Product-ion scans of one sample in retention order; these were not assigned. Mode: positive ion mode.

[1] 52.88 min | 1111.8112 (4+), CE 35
strong (>30%): 1291.7744 1378.7555 1422.5403 1180.3134 1379.3776 1064.1360 1144.6432 1204.1914 1248.1401 1145.3040 1341.1722 1150.9365 1197.8291
medium (5-30%): 1198.6410 1421.8324 1290.9194 993.5032 1026.3350 1083.3391 1174.3787 992.5527 1340.4073

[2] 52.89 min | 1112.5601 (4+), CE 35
strong (>30%): 1379.7054 1423.0295 1292.3256 1145.6479 1180.9476 1341.7343 1248.9714 1199.0697 1151.5593
medium (5-30%): 1064.6140 1084.2214 1204.9957 1145.0343 993.4939 1065.2698 1026.6699 1198.3475 1241.8494 833.4657 1291.6095 1241.1274 905.5408

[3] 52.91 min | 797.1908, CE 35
strong (>30%): 519.0738 271.0758
medium (5-30%): 433.0461
weak (<5%): 549.2153 261.0592 651.1707

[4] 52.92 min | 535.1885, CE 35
strong (>30%): 517.2354 287.1541
medium (5-30%): 449.2323 405.1508 518.1031 491.3077 499.4532 343.2502 381.2326 471.2320 525.5809 516.3051 532.4932 271.1523 459.1273 526.2755 490.0922 368.2863 521.1332 445.4304 479.3536 253.2321

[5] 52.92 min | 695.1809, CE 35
strong (>30%): 315.1469 563.0836
medium (5-30%): 316.1174 564.0276 299.1209
weak (<5%): 447.1571 609.0419 300.1170

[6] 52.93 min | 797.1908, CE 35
strong (>30%): 520.1205 519.0784 271.0117 272.2228
medium (5-30%): 550.1945 434.1378 433.1556 652.2205
weak (<5%): 261.0646

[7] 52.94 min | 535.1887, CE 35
strong (>30%): 517.1962 287.1578 518.0989
medium (5-30%): 405.0658 263.1611 270.9617 448.8776 519.3874 491.1139 499.5134 411.0916 372.9747 467.5131 327.3074 313.1362 338.3531 356.9875 301.2133 443.3484 340.8735 505.0125 455.0433

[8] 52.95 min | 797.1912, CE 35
strong (>30%): 520.1559 519.0690 271.0487 272.0744
medium (5-30%): 550.1108 434.1674
weak (<5%): 433.0534 652.2278 261.1076 712.1691

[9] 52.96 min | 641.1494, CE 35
strong (>30%): 623.2656 339.1398 303.0803 345.1329
medium (5-30%): 622.2943 411.0713 605.1863 597.2835 368.9933 503.3061
weak (<5%): 499.4084 517.3718 604.4695 447.1913 479.3244 586.9061 459.5079

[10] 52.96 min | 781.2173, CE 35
strong (>30%): 549.0433 301.1775
medium (5-30%): 463.0245 286.0397 533.2346 505.1100
weak (<5%): 763.3416 695.1049 258.1408

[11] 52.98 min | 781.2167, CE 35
strong (>30%): 549.0770 301.0656
medium (5-30%): 463.0793 286.1871
weak (<5%): 505.1685 533.2586 258.0113 695.1700

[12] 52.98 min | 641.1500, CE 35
strong (>30%): 623.2566 303.0954 339.1244 345.0833
medium (5-30%): 622.3663 597.3018 605.2602 411.1229
weak (<5%): 368.9744 321.2038 503.3011 292.7498 479.2745 553.3511 398.9911 521.2829

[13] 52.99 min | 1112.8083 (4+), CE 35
strong (>30%): 1423.2550 1145.9972 1292.1030 1292.7963 1380.1315 1341.7968 1181.5010 1379.5239 1145.3320 1065.1373 1204.9541 1151.5638 1249.4976 1180.6571 1248.7189 1199.1593 1241.7839 1084.2117 993.5054
medium (5-30%): 1198.5486 1027.0408 1175.1276

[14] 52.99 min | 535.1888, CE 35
strong (>30%): 518.2898 287.1898 288.0610 404.9406
medium (5-30%): 482.5058 519.0906 397.4222 334.3757 424.0751 517.2731 474.1785 321.1034 386.2853 385.1680 450.1883 406.0999 446.5045 458.3057 506.0403 470.5541 491.5195 403.2431

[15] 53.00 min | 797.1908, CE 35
strong (>30%): 521.0939 520.1377 271.1047 519.1021 272.0826
medium (5-30%): 273.0262 551.1859 434.1772 433.0239
weak (<5%): 435.1077 261.1566 652.1723 653.2618 780.9962

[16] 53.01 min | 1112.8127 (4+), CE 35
strong (>30%): 1379.8954 1423.3778 1181.1753 1249.1396 1292.1884 1145.3839 1292.8203 1146.0310 1342.1661 1065.1150 1199.4351 1151.5610
medium (5-30%): 1198.7729 1341.4563 1205.0077 1084.1525 993.5332 1241.4181 1064.4766 905.5435 1242.2688 1027.0063

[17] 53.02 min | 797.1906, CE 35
strong (>30%): 521.2278 520.1865 271.0445 519.0817 272.0959
medium (5-30%): 273.1895 550.1298 653.1987 551.2010 781.1046
weak (<5%): 435.2014 713.0953 652.2570 434.1116 260.9681 433.0048

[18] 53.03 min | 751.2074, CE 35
strong (>30%): 519.0745 271.0612
medium (5-30%): 301.1341 503.1393 433.1463
weak (<5%): 463.0980 733.3729 233.0679 474.9492

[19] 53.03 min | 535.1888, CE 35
strong (>30%): 288.1099 517.9454 518.7434
medium (5-30%): 492.5059 394.0349 520.3016 268.8809 341.2659 406.1202 413.1197 480.8423 476.8557 235.2453 490.3693 519.5193 344.2621 500.0614 402.0550 263.2014 506.3319 285.2397 338.3121

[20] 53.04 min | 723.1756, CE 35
strong (>30%): 301.0522
medium (5-30%): 549.0958 637.0434 286.0748 258.0648

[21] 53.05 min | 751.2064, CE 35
strong (>30%): 519.1017 271.0809
medium (5-30%): 301.1595 503.2262 463.1197 733.0956 233.1165
weak (<5%): 432.9722 665.1332 313.2208

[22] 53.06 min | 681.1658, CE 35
strong (>30%): 301.0369 549.0507
medium (5-30%): 411.0539 286.1615 595.1841 367.0558 463.1771 662.4005 663.2339
weak (<5%): 648.3295 505.1984 433.1852

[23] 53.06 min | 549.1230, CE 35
strong (>30%): 301.0572
medium (5-30%): 463.1184
weak (<5%): 505.0289 531.1443

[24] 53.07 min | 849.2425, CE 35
strong (>30%): 520.1161 832.1600 519.1730 271.0370 788.1391
medium (5-30%): 272.1180 814.1089 566.2030 584.3535 434.1256 583.5983
weak (<5%): 688.3615 475.3013 548.1854

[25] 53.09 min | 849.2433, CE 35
strong (>30%): 520.1215 832.0889 519.2098 271.0284 788.1115
medium (5-30%): 272.0993 566.2367 814.2466 433.0599 584.1874
weak (<5%): 763.6767 601.7101 434.1849 583.4504 539.1860

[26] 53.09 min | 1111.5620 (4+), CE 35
strong (>30%): 1291.3754 1422.0819 1144.9424 1379.1378 1180.2168 1340.8536 1378.2932 1150.9156 1248.2839 1064.1174 1197.8062
medium (5-30%): 1198.4717 1179.5605 1144.2209 1204.0775 1083.1404 1240.4382 992.5461 976.5280 1241.2717 993.4756 1340.0883

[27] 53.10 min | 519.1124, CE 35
strong (>30%): 271.1115
medium (5-30%): 433.1476
weak (<5%): 475.1741 501.1265

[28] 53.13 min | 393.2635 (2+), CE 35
strong (>30%): 384.6701 534.2997 578.4500 622.2855 258.5651 280.5615 236.5532 666.2568 490.3400 147.0070
medium (5-30%): 214.4755 302.5474 375.1174 324.4883 577.7996 192.5326 190.7689 636.4238 165.2563 181.9467 322.7138
weak (<5%): 205.9230

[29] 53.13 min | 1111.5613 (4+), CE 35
strong (>30%): 1144.6943 1291.2263 1378.9476 1422.1578 1198.0837 1180.4540 1378.3356 1064.0066 1341.0581 1291.9719
medium (5-30%): 1204.1875 1083.6038 1064.7350 1340.4218 1179.7366 1247.8490 1026.2487 1151.0378 1174.2405 1240.4014 976.8372 1082.7125

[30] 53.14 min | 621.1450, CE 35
strong (>30%): 489.0392 271.1093
medium (5-30%): 603.3097 577.3489 403.2637
weak (<5%): 602.4487

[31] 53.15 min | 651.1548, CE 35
strong (>30%): 521.1619 271.0542 272.0237 273.0953 520.0681
medium (5-30%): 635.2581 518.8757 621.3871 477.2998 433.0670 434.1121 567.2098
weak (<5%): 609.3328 634.4162 620.7639 617.2686

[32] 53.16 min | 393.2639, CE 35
strong (>30%): 384.7126
medium (5-30%): 147.0796 375.1695 376.2213 305.2608 347.4109
weak (<5%): 289.1953 278.9814 385.8217 332.9140 365.0829 346.7981 133.0324 297.1912

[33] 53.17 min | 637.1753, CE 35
strong (>30%): 302.1458 301.0659 506.1765
medium (5-30%): 505.0525 620.4091 619.7348 287.1196 286.0565

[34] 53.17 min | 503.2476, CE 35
strong (>30%): 485.2105 371.2027 494.2295 341.3758 459.3305 390.7169 421.2149 445.6989 349.4332 480.1136 146.9906
medium (5-30%): 355.2913 255.2264 450.3380 384.9962 467.2183 372.9937 329.2507 245.2966 269.1186 475.1666 163.0667

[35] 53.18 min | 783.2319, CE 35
strong (>30%): 765.3030 551.0892 550.3329 301.0727 302.1392
medium (5-30%): 535.0898 303.2509 739.2449 575.1070 519.1780 549.3358 593.0678 463.1902 403.2371 651.3381 271.0811 345.4185 747.3738 611.0560 576.7416 669.5365 558.9338

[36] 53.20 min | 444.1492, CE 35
strong (>30%): 427.2533
medium (5-30%): 391.0323 203.0372 245.1587 287.1172 189.1021 221.0802 373.1809 297.2833
weak (<5%): 147.0133 269.1931 218.8466 201.1361 278.9396 385.1721 151.1415

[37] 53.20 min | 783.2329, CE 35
strong (>30%): 764.8652 551.2050 550.1118 301.2356 651.0717 535.1517 747.1060 302.1880
medium (5-30%): 729.4435 751.0317 271.1629 303.1759 549.1158 272.9926 464.0552 607.3763 381.0771 556.2283 621.2628 465.0577 720.9855 541.1412

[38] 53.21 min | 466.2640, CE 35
strong (>30%): 449.0602 295.0497 448.3115 287.0356 443.0699 422.2301 420.3396 457.0808 439.2248 406.4284 438.3636
medium (5-30%): 423.2075 179.2312 437.4218 380.2147 409.0920 351.2473 395.2235 304.0905 153.9029 335.1030 244.9976

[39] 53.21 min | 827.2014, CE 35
strong (>30%): 271.0492 519.1012 549.0760
medium (5-30%): 301.1333 579.0510 291.1890 809.3231 561.1668
weak (<5%): 257.7517 531.0165

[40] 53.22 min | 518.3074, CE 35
strong (>30%): 501.1557 271.1143
medium (5-30%): 433.0714 500.0384 263.1121 486.1968 264.1925 314.1310 355.1867 456.3792 490.2202
weak (<5%): 457.3145 401.8970 471.5779 496.9428 358.0184 451.8649 309.3244

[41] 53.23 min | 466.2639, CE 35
strong (>30%): 295.1541 448.2924 449.0813 269.0881 251.1329 191.1697 258.8682 421.7635 271.0714 286.9843
medium (5-30%): 173.0307 257.0127 240.9642 456.9492 365.0589 424.1952 215.1845 152.9523 341.3819 430.3585 447.4402 136.9167

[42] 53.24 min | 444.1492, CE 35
strong (>30%): 427.0067 391.0104 287.1309 203.0786
medium (5-30%): 245.1007 189.0514 372.9516 191.0055 381.1030 269.1886 220.9953 425.4336 151.0641 179.0677
weak (<5%): 409.0435 266.0333 231.0405 305.0457 248.1505

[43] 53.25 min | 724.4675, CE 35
strong (>30%): 302.0948 301.1412 441.0754 366.9314 468.8718 385.2120 425.1573 429.2118 688.7051 323.0961
medium (5-30%): 550.0858 411.1337 283.1273 706.1152 278.9286 287.1757 341.2736 381.1130 264.8553 234.8950 398.3340 512.9722

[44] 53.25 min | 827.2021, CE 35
strong (>30%): 519.0866 271.0488 549.1237 301.0202
medium (5-30%): 579.0667 809.1880 664.6370 291.1570
weak (<5%): 258.0750 505.1094 447.2481

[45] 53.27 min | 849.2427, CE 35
strong (>30%): 519.0580 271.0731 831.1800
medium (5-30%): 787.0914 583.1522 433.1185
weak (<5%): 565.2027 601.2720 813.0485

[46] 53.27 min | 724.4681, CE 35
strong (>30%): 301.1282 302.1970 441.0913 366.9918 385.1667 425.0036 323.0380 341.1875 411.0894
medium (5-30%): 469.0809 550.0439 381.0373 429.2239 309.2444 706.0839 265.1491 283.2088 285.9765 688.8180 279.1739 637.9564 327.1509

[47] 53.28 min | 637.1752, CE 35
strong (>30%): 301.0888 619.3286 505.0685
medium (5-30%): 601.3010 618.5145 286.0741

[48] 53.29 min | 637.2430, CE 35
strong (>30%): 301.0496 619.1696 505.0225
medium (5-30%): 601.2849 286.0396

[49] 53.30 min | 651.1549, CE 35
strong (>30%): 271.0306 519.0627
weak (<5%): 432.9911 565.0613 475.1187

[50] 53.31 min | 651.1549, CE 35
strong (>30%): 271.0691 272.0359 520.2075 519.2330
medium (5-30%): 566.2124 434.2001
weak (<5%): 432.9952 565.3333 476.2145

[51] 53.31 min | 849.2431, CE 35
strong (>30%): 519.0332 271.0910 831.1789
medium (5-30%): 787.1417 565.0584 583.1131 813.0684
weak (<5%): 433.2318 601.1255 830.5673

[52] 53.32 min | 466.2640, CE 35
strong (>30%): 449.3222 423.2592 295.0121 458.3660
medium (5-30%): 269.0838 305.1588 421.2562 287.3282 260.1742 419.8774 258.2687 435.3049 240.7693 186.9006 409.3953 405.4060 439.1161 333.1781 177.9804 335.2003 288.1848 377.3533

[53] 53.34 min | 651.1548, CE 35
strong (>30%): 271.0697 519.1310
medium (5-30%): 565.0903
weak (<5%): 433.1125

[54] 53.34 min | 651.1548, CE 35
strong (>30%): 271.0717 520.1611 272.0649 519.1595
medium (5-30%): 566.1689
weak (<5%): 434.0512 476.1011 433.0742 565.1694

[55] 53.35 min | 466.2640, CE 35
strong (>30%): 449.3248 270.0995
medium (5-30%): 288.1887 287.2656 289.0764 221.1353 423.0484 252.0765 448.7224 421.1043 431.2261 295.0541 174.9318 452.4563 259.9721 409.2443 458.2189 257.0860 296.1706 238.8567 269.0873 335.2014

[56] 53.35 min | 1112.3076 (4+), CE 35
strong (>30%): 1292.1365 1145.5400 1379.3021 1180.8408 1422.9908 1341.5144 1064.5686 1248.9668 1199.0327 1380.1642 1198.2883 1083.8921 1204.6697
medium (5-30%): 1151.3229 993.5762 1241.4196 1026.5890 1248.1122 1422.2499 1144.7939 1340.8157 992.5315

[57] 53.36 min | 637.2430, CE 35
strong (>30%): 619.1922 301.0505
medium (5-30%): 601.3210 505.1207

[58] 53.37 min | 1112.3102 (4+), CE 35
strong (>30%): 1292.0778 1379.3221 1180.7579 1422.7367 1145.5137 1248.5344 1341.8175 1064.4978 1151.1643
medium (5-30%): 1198.9938 1341.0598 1379.9935 1144.8654 993.4302 1204.3918 1423.4192 1205.1133 1240.9919 1065.3080 1241.6461 1084.1100 1198.3315

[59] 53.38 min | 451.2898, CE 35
strong (>30%): 407.2105 433.1803
medium (5-30%): 436.6997 408.9877 421.1115 391.3449 393.1133 415.3026 364.1451 315.3008 225.2797 295.1065 349.1760 419.1489 387.2744
weak (<5%): 271.2898 380.0783 247.1375 394.3695 416.2208 303.3580 397.3061

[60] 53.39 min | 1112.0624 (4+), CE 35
strong (>30%): 1291.9337 1422.6722 1379.4414 1144.9585 1204.5212 1341.2045 1198.5273 1180.6926
medium (5-30%): 1064.7686 1145.8145 1151.1516 1083.8372 1248.9607 1248.3218 1180.0637 1026.3618 993.5200 1174.5394 1241.3345 905.5446 1378.6263 977.3889

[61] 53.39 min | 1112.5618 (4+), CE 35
strong (>30%): 1180.9343 1145.5879 1379.4606 1292.0977 1422.7574 1248.9047 1341.5460 1292.7544 1199.0258 1423.3746 1064.8362 1204.7356 1380.0873
medium (5-30%): 993.4451 1151.3645 1152.0736 1026.4512 1084.5847 1241.4277 1242.1951 1175.0835 905.5172

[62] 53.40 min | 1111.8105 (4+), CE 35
strong (>30%): 1379.2625 1422.3606 1291.4725 1198.4354 1248.4973 1145.2955 1180.7679 1292.0978 1144.6311 1341.4340
medium (5-30%): 1204.1509 1151.1459 1241.0593 1064.5515 1083.4128 1378.4381 1026.2509 976.9663 1180.0612 1340.6510 1084.0320 1204.8970

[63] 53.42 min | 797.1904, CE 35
strong (>30%): 519.0679 271.0870
medium (5-30%): 549.1078
weak (<5%): 433.1381 779.2311 261.1057 403.1724

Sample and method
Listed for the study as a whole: Petroselinum crispum, blank sample
MS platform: LTQ-FT (Thermo Fisher Scientific)
Run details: cultivar: Paramount; treatment: greenhouse grown, 15N labeled; organism: Petroselinum crispum; tissue: shoot
Title: LC-MS analysis of parsley
